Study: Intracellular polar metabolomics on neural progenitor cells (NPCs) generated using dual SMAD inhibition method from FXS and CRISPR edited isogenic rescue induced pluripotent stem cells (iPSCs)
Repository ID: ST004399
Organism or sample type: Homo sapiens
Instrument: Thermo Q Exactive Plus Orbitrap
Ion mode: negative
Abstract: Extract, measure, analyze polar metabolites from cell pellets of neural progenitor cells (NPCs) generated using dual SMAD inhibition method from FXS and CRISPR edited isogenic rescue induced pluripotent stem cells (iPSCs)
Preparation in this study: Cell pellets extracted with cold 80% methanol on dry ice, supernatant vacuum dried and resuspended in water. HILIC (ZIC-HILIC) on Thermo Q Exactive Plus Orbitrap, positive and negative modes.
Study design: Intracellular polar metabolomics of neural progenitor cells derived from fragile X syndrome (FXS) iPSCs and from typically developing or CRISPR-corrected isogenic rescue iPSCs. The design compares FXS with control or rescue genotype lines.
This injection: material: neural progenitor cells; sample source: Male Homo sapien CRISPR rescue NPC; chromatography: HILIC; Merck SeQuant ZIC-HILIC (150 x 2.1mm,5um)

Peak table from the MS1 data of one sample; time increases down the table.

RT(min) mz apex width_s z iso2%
7.75 134.051 2.6e5 7 - -
7.75 146.024 1.1e5 10 - -
7.75 97.039 1.0e5 7 - -
7.75 194.905 9.5e4 6 - -
7.76 378.098 1.2e5 17 1 -
7.78 193.065 3.5e5 11 - -
7.78 293.010 2.9e5 11 - -
7.78 160.051 2.6e5 9 - -
7.78 135.055 2.5e5 34 - -
7.78 133.040 2.2e5 7 - -
7.78 171.077 1.9e5 81 - -
7.78 116.024 1.8e5 7 - -
7.78 144.065 1.7e5 10 - -
7.78 168.066 1.6e5 38 - -
7.78 259.816 1.5e5 5 - -
7.78 295.007 1.4e5 10 - -
7.78 123.019 1.3e5 13 - -
7.78 191.057 1.3e5 7 - -
7.78 205.050 1.1e5 10 - -
7.78 191.093 1.0e5 7 - -
7.78 176.046 1.0e5 6 - -
7.78 221.066 9.3e4 16 - -
7.78 192.066 8.9e4 11 - -
7.78 255.822 4.1e5 5 - -
7.78 257.819 3.7e5 5 - -
7.80 97.028 9.5e5 119 - -
7.80 91.029 6.6e5 11 - -
7.80 138.066 1.4e5 6 - -
7.80 113.034 1.3e5 9 - -
7.80 96.055 1.2e5 6 - -
7.80 166.061 1.1e5 10 - -
7.80 81.033 1.0e5 16 - -
7.82 157.051 6.5e5 10 - -
7.82 211.001 5.2e5 11 - -
7.82 196.061 2.1e5 31 - -
7.82 72.008 2.0e5 17 - -
7.82 89.013 1.7e5 6 - -
7.82 179.034 1.6e5 154 - -
7.82 201.077 1.6e5 7 - -
7.82 156.056 1.6e5 7 - -
7.82 164.046 1.5e5 10 - -
7.82 158.071 1.5e5 9 - -
7.82 176.009 1.4e5 7 - -
7.82 171.102 1.4e5 23 - -
7.82 110.974 1.3e5 20 - -
7.82 183.077 1.3e5 11 - -
7.82 259.091 1.3e5 7 - -
7.82 164.082 1.1e5 9 - -
7.82 149.071 1.0e5 10 - -
7.82 165.077 9.5e4 6 - -
7.82 134.058 8.8e4 9 - -
7.83 347.075 2.8e5 13 1 47
7.83 665.121 1.4e5 14 1 -
7.85 141.018 5.5e5 6 - -
7.85 181.050 2.2e5 62 - -
7.85 138.018 1.6e5 50 - -
7.85 122.060 1.5e5 16 - -
7.85 120.995 1.2e5 6 - -
7.85 208.061 1.1e5 17 - -
7.85 139.003 1.1e5 14 - -
7.85 177.066 9.8e4 13 - -
7.87 664.118 6.1e5 10 - -
7.87 230.067 3.5e5 13 1 -
7.87 228.051 3.1e5 17 - -
7.87 177.040 3.0e5 16 - -
7.87 135.970 2.1e5 27 - -
7.87 94.976 1.6e5 11 - -
7.87 383.100 1.3e5 14 1 -
7.87 136.039 1.2e5 16 - -
7.87 94.992 1.1e5 9 - -
7.87 295.102 9.6e4 7 - -
7.89 73.028 7.9e5 13 - -
7.89 292.016 2.8e5 10 - -
7.89 310.078 2.5e5 11 1 -
7.89 139.050 2.1e5 26 - -
7.89 150.041 1.8e5 145 - -
7.89 140.071 1.7e5 35 - -
7.89 193.071 1.5e5 37 - -
7.89 218.103 1.4e5 7 - -
7.89 205.159 1.4e5 21 - -
7.89 271.102 1.2e5 6 - -
7.89 185.045 1.2e5 9 - -
7.89 207.066 9.7e4 10 - -
7.89 178.072 9.2e4 7 - -
7.89 185.111 9.1e4 6 - -
7.92 298.114 9.0e5 13 1 -
7.92 292.067 2.5e5 10 1 -
7.92 96.008 1.6e5 21 - -
7.92 163.049 1.6e5 28 - -
7.92 164.071 1.2e5 23 - -
7.92 211.083 1.0e5 9 - -
7.92 110.071 9.2e4 11 - -
7.94 96.976 9.0e5 28 - -
7.94 116.070 2.3e5 55 - -
7.94 93.044 1.9e5 17 - -
7.94 307.114 1.7e5 9 1 -
7.94 150.055 1.6e5 62 - -
7.94 152.071 1.3e5 21 - -
7.94 194.905 1.2e5 10 - -
7.94 133.996 1.1e5 58 - -
